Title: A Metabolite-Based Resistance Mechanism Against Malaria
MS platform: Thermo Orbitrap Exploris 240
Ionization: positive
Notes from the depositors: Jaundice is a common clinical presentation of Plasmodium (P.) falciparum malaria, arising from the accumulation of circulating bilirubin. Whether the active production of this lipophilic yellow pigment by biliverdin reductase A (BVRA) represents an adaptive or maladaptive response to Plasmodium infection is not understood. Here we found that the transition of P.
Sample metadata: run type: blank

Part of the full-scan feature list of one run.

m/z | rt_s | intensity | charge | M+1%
322.1855 | 1058 | 1.3e4 | - | -
502.3470 | 1058 | 1.1e4 | - | -
257.1785 | 1058 | 1.1e4 | - | -
323.2619 | 1058 | 1.1e4 | - | -
350.2167 | 1058 | 1.0e4 | - | -
366.2844 | 1058 | 1.0e4 | - | -
374.2532 | 1059 | 1.1e4 | - | -
403.3524 | 1059 | 1.3e4 | - | -
144.1017 | 1059 | 1.1e4 | - | -
320.2062 | 1059 | 1.0e4 | - | -
306.1906 | 1059 | 1.0e4 | - | -
294.1906 | 1059 | 9.9e3 | - | -
310.2219 | 1060 | 1.9e4 | - | -
200.1642 | 1060 | 1.0e4 | - | -
362.2169 | 1060 | 1.0e4 | - | -
344.2424 | 1060 | 9.8e3 | - | -
185.0918 | 1061 | 9.6e3 | - | -
141.1384 | 1062 | 2.1e4 | - | -
736.5416 | 1062 | 1.0e4 | - | -
359.3262 | 1063 | 1.1e4 | - | -
466.4094 | 1063 | 1.0e4 | - | -
366.2481 | 1063 | 1.0e4 | - | -
227.1274 | 1063 | 1.0e4 | - | -
116.1261 | 1065 | 3.4e4 | - | -
335.9089 | 1065 | 1.1e4 | - | -
292.8871 | 1065 | 1.0e4 | - | -
285.9082 | 1066 | 3.1e4 | - | -
76.0940 | 1067 | 9.9e3 | - | -
323.8848 | 1068 | 1.4e4 | - | -
62.0599 | 1068 | 1.1e4 | - | -
245.1137 | 1068 | 1.0e4 | - | -
237.9545 | 1068 | 1.0e4 | - | -
332.9158 | 1068 | 9.8e3 | - | -
324.8826 | 1069 | 1.4e4 | - | -
307.8923 | 1069 | 1.2e4 | - | -
179.0925 | 1071 | 2.9e4 | - | -
152.9469 | 1071 | 1.1e4 | - | -
215.9829 | 1071 | 1.1e4 | - | -
238.9070 | 1072 | 1.3e4 | - | -
178.0352 | 1072 | 1.2e4 | - | -
